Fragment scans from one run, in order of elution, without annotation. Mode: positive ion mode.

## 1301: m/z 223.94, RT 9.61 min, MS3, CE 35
215.190 (100), 210.213 (54), 202.660 (66), 200.824 (12), 199.192 (12), 186.672 (6), 181.546 (13), 168.458 (12), 157.087 (8), 155.122 (11), 154.439 (3)

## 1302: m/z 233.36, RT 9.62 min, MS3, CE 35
224.769 (100), 224.084 (99), 220.885 (4), 219.144 (10), 218.278 (3), 212.224 (14), 209.681 (43), 197.756 (8), 172.684 (9), 168.663 (7), 164.940 (19), 137.581 (3), 129.962 (4), 129.078 (10)

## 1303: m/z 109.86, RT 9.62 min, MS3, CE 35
81.918 (29), 68.797 (5), 65.907 (100)

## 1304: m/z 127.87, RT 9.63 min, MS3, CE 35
123.971 (5), 109.926 (100)

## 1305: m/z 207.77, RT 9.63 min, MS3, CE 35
199.167 (100), 198.319 (28), 195.136 (12), 193.795 (3), 192.298 (3), 186.047 (4), 185.051 (15), 178.163 (4), 177.383 (7), 176.161 (2), 175.127 (51), 157.797 (2), 156.847 (5), 129.031 (12), 111.806 (6), 83.954 (22), 69.893 (2)

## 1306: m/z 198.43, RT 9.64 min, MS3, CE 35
189.977 (100), 181.151 (38), 180.207 (11), 178.113 (4), 169.063 (12), 153.921 (8), 129.040 (28), 99.034 (4), 97.946 (8), 84.024 (6)

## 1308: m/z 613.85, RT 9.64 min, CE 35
598.358 (16), 597.346 (18), 596.239 (32), 595.118 (16), 590.945 (21), 590.185 (38), 585.410 (25), 584.244 (16), 583.360 (10), 582.557 (9), 581.251 (12), 567.903 (81), 566.950 (100), 561.274 (9), 543.497 (11), 499.497 (11), 498.823 (7), 468.261 (11)

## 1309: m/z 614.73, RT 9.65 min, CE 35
606.444 (19), 599.431 (39), 598.378 (23), 597.434 (42), 596.399 (51), 593.531 (10), 591.409 (97), 586.498 (15), 585.464 (12), 584.738 (16), 583.641 (19), 578.410 (10), 571.385 (12), 568.897 (66), 568.062 (100), 543.422 (11), 499.321 (33), 469.335 (24)

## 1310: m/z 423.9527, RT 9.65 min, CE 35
418.388 (22), 416.884 (20), 416.270 (37), 412.656 (17), 409.847 (56), 408.866 (51), 407.249 (53), 406.198 (46), 404.327 (16), 402.148 (100), 401.071 (81), 395.373 (14), 394.325 (27), 393.362 (23), 388.348 (19), 384.080 (24), 380.374 (18), 378.828 (25)

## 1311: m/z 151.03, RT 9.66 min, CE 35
127.736 (8), 109.808 (100)

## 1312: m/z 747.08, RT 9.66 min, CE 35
731.373 (15), 729.542 (41), 728.489 (14), 723.938 (29), 716.689 (17), 715.484 (7), 714.309 (16), 711.250 (57), 701.065 (7), 693.418 (100), 689.994 (7), 679.326 (11), 668.471 (16), 660.088 (11), 619.890 (7), 576.574 (8), 530.453 (10), 362.722 (6)

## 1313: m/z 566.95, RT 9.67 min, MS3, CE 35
558.326 (11), 553.293 (11), 549.060 (15), 544.195 (15), 538.897 (7), 523.528 (4), 520.261 (6), 495.315 (9), 471.491 (10), 470.667 (13), 469.611 (5), 465.321 (3), 458.203 (10), 453.871 (32), 452.936 (100), 452.330 (49), 451.082 (28), 426.077 (3)

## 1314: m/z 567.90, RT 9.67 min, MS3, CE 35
545.496 (33), 540.129 (6), 537.180 (10), 521.416 (21), 509.855 (7), 471.692 (32), 470.175 (18), 453.890 (100), 452.945 (42), 452.104 (34), 384.117 (33), 311.232 (5)

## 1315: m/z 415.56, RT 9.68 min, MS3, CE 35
407.386 (88), 406.532 (100), 398.774 (64), 398.006 (50), 394.254 (31), 393.551 (77), 383.309 (50), 382.700 (30), 378.895 (53), 377.007 (37), 370.981 (34), 357.966 (83), 356.934 (92), 347.858 (51), 341.752 (46), 332.318 (74), 317.367 (55), 315.310 (54)

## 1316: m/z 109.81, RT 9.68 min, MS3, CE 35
81.818 (20), 65.876 (100)

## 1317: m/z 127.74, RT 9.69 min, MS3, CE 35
109.803 (100)

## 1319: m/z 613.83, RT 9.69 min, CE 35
605.408 (9), 604.559 (15), 598.559 (10), 597.612 (21), 596.385 (22), 595.370 (14), 591.506 (13), 590.432 (55), 585.305 (13), 584.422 (22), 583.049 (13), 581.391 (16), 567.945 (61), 567.005 (100), 566.287 (11), 543.358 (7), 499.324 (24), 468.290 (7)

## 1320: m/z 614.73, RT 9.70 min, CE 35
605.171 (14), 600.393 (11), 599.374 (26), 598.620 (21), 597.432 (47), 596.472 (61), 592.541 (16), 591.508 (70), 586.575 (12), 585.539 (20), 584.541 (13), 583.639 (16), 582.833 (12), 568.970 (54), 568.096 (100), 499.408 (19), 469.329 (12), 468.351 (16)

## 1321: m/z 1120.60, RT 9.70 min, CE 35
1098.022 (100), 1003.553 (97), 990.281 (33), 985.690 (14), 891.017 (45), 887.313 (29), 691.101 (24)

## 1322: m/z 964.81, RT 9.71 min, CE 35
949.665 (95), 946.154 (89), 924.790 (25), 884.074 (42), 721.874 (38), 571.669 (100), 542.196 (38), 432.091 (15)

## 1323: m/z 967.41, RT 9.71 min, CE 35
921.255 (34), 910.169 (65), 854.073 (51), 850.588 (100), 713.186 (76), 657.217 (39), 409.363 (21)

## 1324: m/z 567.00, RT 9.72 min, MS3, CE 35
549.034 (47), 544.601 (3), 539.289 (7), 535.552 (12), 524.114 (10), 522.394 (7), 521.284 (26), 501.503 (18), 470.622 (17), 469.865 (20), 453.925 (23), 453.051 (100), 452.151 (14), 451.017 (3)

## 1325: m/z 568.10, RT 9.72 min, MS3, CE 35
551.067 (9), 550.301 (32), 545.517 (23), 540.961 (8), 540.045 (10), 536.952 (11), 535.437 (5), 523.690 (6), 522.276 (100), 505.483 (5), 472.635 (28), 471.290 (6), 470.236 (8), 469.189 (6), 455.083 (32), 454.018 (74), 452.827 (44), 451.706 (15)

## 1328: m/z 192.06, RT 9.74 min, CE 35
182.976 (100), 178.920 (3), 176.934 (23), 173.926 (20), 170.062 (15), 168.935 (8), 147.984 (26), 147.112 (26), 137.179 (5), 134.904 (16), 130.102 (11), 128.947 (21), 120.989 (4), 110.977 (3), 109.968 (27), 84.970 (8), 84.085 (3), 72.097 (10)

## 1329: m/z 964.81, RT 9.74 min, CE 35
955.779 (9), 951.849 (13), 946.917 (26), 941.208 (19), 904.680 (13), 883.807 (100), 863.178 (24), 802.822 (85), 746.497 (10), 721.960 (44), 721.247 (24), 675.614 (14), 640.892 (40), 632.127 (23), 559.916 (21), 518.807 (9), 478.735 (22), 339.145 (10)

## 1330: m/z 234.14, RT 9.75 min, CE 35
228.852 (2), 227.942 (3), 224.890 (7), 217.113 (23), 216.105 (100), 211.212 (3), 199.115 (6), 198.093 (15), 171.093 (11), 146.997 (4), 128.990 (58), 83.962 (5)

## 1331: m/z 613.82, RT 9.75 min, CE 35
608.625 (12), 605.385 (17), 604.224 (23), 597.749 (22), 596.363 (24), 595.464 (33), 591.051 (22), 590.393 (55), 589.781 (10), 585.498 (9), 582.129 (18), 576.773 (10), 568.544 (11), 567.895 (39), 566.964 (100), 556.228 (10), 543.299 (11), 499.416 (25)

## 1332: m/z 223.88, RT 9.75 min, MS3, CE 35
218.923 (2), 200.905 (27), 182.897 (100)

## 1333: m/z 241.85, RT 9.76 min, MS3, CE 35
226.174 (44), 223.924 (100), 219.732 (6), 218.423 (18), 177.605 (13), 110.093 (3)

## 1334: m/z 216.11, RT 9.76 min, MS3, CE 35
199.096 (75), 198.062 (100), 181.118 (4), 171.129 (35), 155.144 (2), 128.974 (86), 83.975 (3)

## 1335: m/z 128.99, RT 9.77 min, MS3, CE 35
110.937 (4), 100.966 (11), 83.996 (100)

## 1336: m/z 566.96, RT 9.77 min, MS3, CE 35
550.231 (7), 549.178 (44), 544.253 (25), 538.807 (6), 536.446 (5), 523.074 (13), 521.212 (33), 494.865 (8), 480.234 (6), 475.241 (4), 471.768 (6), 470.960 (9), 470.164 (15), 468.684 (9), 454.031 (13), 453.019 (100), 452.212 (9), 451.125 (13)

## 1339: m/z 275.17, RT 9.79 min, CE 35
266.878 (3), 265.970 (7), 258.140 (100), 257.170 (49), 240.209 (4), 239.231 (5), 147.052 (7), 129.105 (4)

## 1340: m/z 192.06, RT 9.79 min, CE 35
183.832 (30), 183.001 (100), 178.108 (22), 173.927 (24), 172.030 (8), 169.206 (14), 166.133 (10), 157.167 (5), 151.068 (13), 149.178 (6), 147.064 (49), 144.070 (5), 138.099 (16), 130.112 (19), 129.102 (42), 110.069 (30), 83.951 (11), 72.040 (14)

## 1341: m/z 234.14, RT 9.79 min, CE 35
224.974 (3), 217.062 (18), 216.075 (100), 210.819 (3), 199.152 (5), 198.043 (16), 171.053 (7), 147.091 (3), 129.053 (49), 83.928 (4)

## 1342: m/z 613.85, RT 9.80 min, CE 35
605.961 (13), 604.306 (21), 599.407 (19), 598.327 (24), 597.298 (36), 596.381 (55), 595.122 (45), 590.576 (100), 589.523 (11), 584.185 (15), 578.647 (15), 577.419 (11), 567.967 (45), 567.194 (88), 543.410 (22), 499.412 (33), 468.294 (19), 451.364 (13)

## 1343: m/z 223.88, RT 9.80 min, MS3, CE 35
200.832 (20), 182.906 (100)

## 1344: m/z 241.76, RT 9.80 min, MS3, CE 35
235.127 (82), 232.174 (57), 227.150 (61), 224.004 (100), 219.051 (77), 174.079 (30)

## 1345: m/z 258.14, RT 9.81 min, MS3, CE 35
241.205 (8), 240.143 (100), 222.133 (59), 214.073 (2), 213.082 (2), 195.120 (2), 128.940 (40), 83.936 (4)

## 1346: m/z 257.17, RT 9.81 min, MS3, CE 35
240.186 (11), 239.128 (100), 222.298 (2), 212.061 (4), 194.081 (3), 129.056 (20)

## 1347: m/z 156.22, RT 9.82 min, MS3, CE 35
133.507 (4), 109.962 (100)

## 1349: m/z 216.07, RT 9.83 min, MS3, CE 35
199.043 (72), 198.060 (100), 180.932 (5), 171.127 (19), 128.999 (85), 83.959 (9)

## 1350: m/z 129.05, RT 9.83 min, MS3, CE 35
110.952 (8), 101.008 (21), 83.975 (100)

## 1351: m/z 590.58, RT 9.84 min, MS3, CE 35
585.862 (5), 582.267 (11), 576.431 (15), 575.710 (22), 567.684 (100), 566.989 (13), 545.718 (25), 540.135 (3), 535.219 (17), 532.136 (5), 509.763 (24), 463.244 (17), 440.224 (9)

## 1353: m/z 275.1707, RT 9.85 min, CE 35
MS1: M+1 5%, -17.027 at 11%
268.759 (2), 258.157 (100), 257.166 (54), 240.177 (4), 239.205 (5), 146.949 (8), 129.076 (10)

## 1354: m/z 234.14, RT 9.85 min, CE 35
227.828 (3), 217.115 (23), 216.089 (100), 199.060 (7), 198.094 (13), 171.027 (10), 147.076 (3), 129.037 (51), 84.011 (5)

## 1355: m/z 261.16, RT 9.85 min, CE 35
254.745 (4), 252.780 (4), 251.748 (9), 249.061 (3), 244.155 (100), 243.121 (44), 240.284 (2), 227.120 (4), 226.093 (65), 209.144 (6), 198.072 (4), 186.129 (27), 147.069 (9), 129.132 (49), 83.948 (5)

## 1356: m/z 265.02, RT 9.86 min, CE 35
256.289 (47), 254.098 (3), 253.010 (6), 250.075 (2), 249.293 (3), 247.067 (47), 244.179 (13), 242.765 (2), 241.804 (18), 235.263 (11), 233.206 (12), 223.853 (100), 206.801 (3), 206.085 (3), 147.055 (3), 129.864 (2)

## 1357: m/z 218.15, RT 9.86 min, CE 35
211.968 (2), 208.964 (12), 201.132 (41), 200.055 (100), 183.213 (3), 155.028 (10), 147.093 (7), 129.012 (54), 84.043 (6)

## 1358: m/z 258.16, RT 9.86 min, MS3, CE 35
241.199 (10), 240.153 (100), 222.196 (60), 213.174 (3), 195.057 (5), 157.065 (2), 147.116 (4), 129.070 (33), 83.924 (5)

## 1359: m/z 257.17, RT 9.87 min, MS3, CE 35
240.249 (10), 239.164 (100), 212.194 (5), 129.005 (13)

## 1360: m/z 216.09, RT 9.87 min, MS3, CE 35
199.136 (89), 198.031 (100), 186.125 (5), 181.090 (10), 171.072 (23), 155.129 (2), 128.994 (96), 83.944 (3)

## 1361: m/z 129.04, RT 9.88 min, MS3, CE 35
110.928 (6), 100.953 (16), 83.964 (100)

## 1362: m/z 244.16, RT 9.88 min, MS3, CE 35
227.723 (2), 227.073 (73), 226.142 (87), 221.118 (5), 214.380 (2), 209.118 (100), 208.400 (8), 199.201 (4), 198.092 (9), 185.096 (6), 183.993 (2), 147.075 (6), 128.954 (11), 100.997 (3), 83.969 (14)

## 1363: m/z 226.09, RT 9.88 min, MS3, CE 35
209.105 (100), 208.132 (66), 198.101 (55), 184.034 (8), 182.258 (3), 180.018 (9), 150.987 (27), 129.071 (28), 109.992 (5)

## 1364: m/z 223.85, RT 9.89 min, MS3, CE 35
200.954 (26), 182.988 (100)

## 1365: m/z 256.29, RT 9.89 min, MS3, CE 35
247.925 (31), 247.251 (100), 246.551 (28), 244.284 (15), 242.068 (14), 240.801 (20), 238.572 (11), 235.878 (14), 232.657 (18), 226.002 (12), 225.133 (18), 218.045 (6), 212.264 (16), 207.613 (6), 202.709 (5), 200.951 (46), 191.992 (28), 88.062 (5)

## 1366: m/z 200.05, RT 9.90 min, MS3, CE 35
183.214 (24), 182.569 (5), 155.079 (27), 129.045 (100)

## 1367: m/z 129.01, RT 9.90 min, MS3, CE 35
111.066 (3), 101.012 (14), 83.995 (100)

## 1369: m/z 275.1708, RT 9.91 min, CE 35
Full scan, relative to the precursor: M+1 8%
258.145 (100), 257.189 (50), 240.229 (4), 239.185 (5), 146.963 (8), 130.081 (3), 128.997 (10)

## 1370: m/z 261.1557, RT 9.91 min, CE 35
256.188 (3), 252.880 (2), 251.811 (9), 244.178 (100), 243.152 (48), 230.151 (2), 227.092 (4), 226.055 (66), 225.256 (8), 209.226 (5), 198.113 (3), 186.047 (20), 147.089 (8), 128.968 (51), 83.981 (6)

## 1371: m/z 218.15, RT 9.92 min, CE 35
211.946 (3), 208.928 (7), 201.129 (46), 200.044 (100), 182.933 (7), 155.025 (9), 147.024 (7), 129.015 (64), 83.879 (6)

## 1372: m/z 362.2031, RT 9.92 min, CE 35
352.669 (27), 345.244 (75), 344.205 (100), 339.288 (11), 327.204 (22), 326.232 (9), 309.228 (22), 279.894 (4), 258.125 (5), 234.177 (39), 230.098 (4), 217.090 (8), 216.040 (54), 199.151 (8), 198.164 (11), 147.077 (26), 130.051 (6), 129.060 (13)

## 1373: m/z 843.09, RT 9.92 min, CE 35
833.273 (23), 827.500 (26), 826.551 (17), 825.526 (100), 824.462 (60), 822.195 (15), 813.843 (14), 807.588 (26), 806.544 (14), 798.684 (26), 789.504 (13), 760.986 (14), 735.099 (25), 714.439 (16), 639.576 (16), 609.420 (25), 595.353 (47), 518.219 (26)

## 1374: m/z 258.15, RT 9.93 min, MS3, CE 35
241.193 (7), 240.097 (100), 222.090 (54), 195.095 (5), 157.004 (2), 147.057 (5), 128.991 (34), 83.963 (2)

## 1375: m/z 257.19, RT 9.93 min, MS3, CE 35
240.217 (13), 239.142 (100), 212.118 (3), 128.988 (10)

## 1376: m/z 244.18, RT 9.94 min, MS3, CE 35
227.114 (78), 226.070 (82), 209.047 (100), 208.129 (7), 199.127 (8), 198.170 (14), 185.056 (3), 184.169 (5), 181.134 (3), 179.882 (5), 147.073 (5), 129.973 (3), 129.040 (14), 84.072 (6)

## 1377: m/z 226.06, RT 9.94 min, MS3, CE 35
209.064 (100), 208.024 (64), 198.115 (31), 184.137 (11), 182.353 (2), 180.026 (7), 165.221 (3), 157.069 (3), 151.011 (15), 129.077 (16), 127.095 (2), 109.988 (3)

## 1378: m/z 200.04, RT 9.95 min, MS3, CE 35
183.084 (34), 155.105 (25), 129.023 (100)

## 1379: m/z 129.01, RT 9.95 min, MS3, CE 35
110.941 (3), 100.996 (13), 83.913 (100)

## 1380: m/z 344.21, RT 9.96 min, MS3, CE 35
335.211 (28), 327.260 (18), 326.202 (100), 322.828 (8), 309.176 (18), 308.243 (8), 273.357 (4), 262.912 (5), 239.310 (6), 238.179 (6), 228.319 (6), 216.167 (36), 212.151 (7), 199.129 (11), 198.147 (48), 167.998 (11), 147.232 (15), 142.122 (5)

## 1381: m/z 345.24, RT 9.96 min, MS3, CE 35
335.721 (20), 328.282 (100), 327.228 (94), 323.078 (11), 310.318 (41), 309.436 (44), 308.712 (12), 301.540 (24), 300.491 (11), 297.338 (18), 291.522 (11), 283.099 (34), 282.302 (13), 240.096 (27), 216.144 (16), 199.068 (18), 146.931 (56), 129.032 (20)

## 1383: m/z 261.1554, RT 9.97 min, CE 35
254.981 (3), 251.841 (8), 244.089 (100), 243.144 (48), 227.106 (6), 226.107 (68), 209.197 (6), 198.131 (5), 186.113 (23), 147.110 (7), 129.033 (55), 84.007 (5)

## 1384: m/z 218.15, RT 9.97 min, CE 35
208.778 (6), 201.101 (47), 200.062 (100), 183.115 (3), 155.116 (8), 147.020 (9), 128.997 (63), 83.972 (6)

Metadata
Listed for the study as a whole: food metagenome, blank sample
Mass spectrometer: LTQ-FT (Thermo Fisher Scientific)
Sample: organism: food metagenome; food: Natto
Dataset: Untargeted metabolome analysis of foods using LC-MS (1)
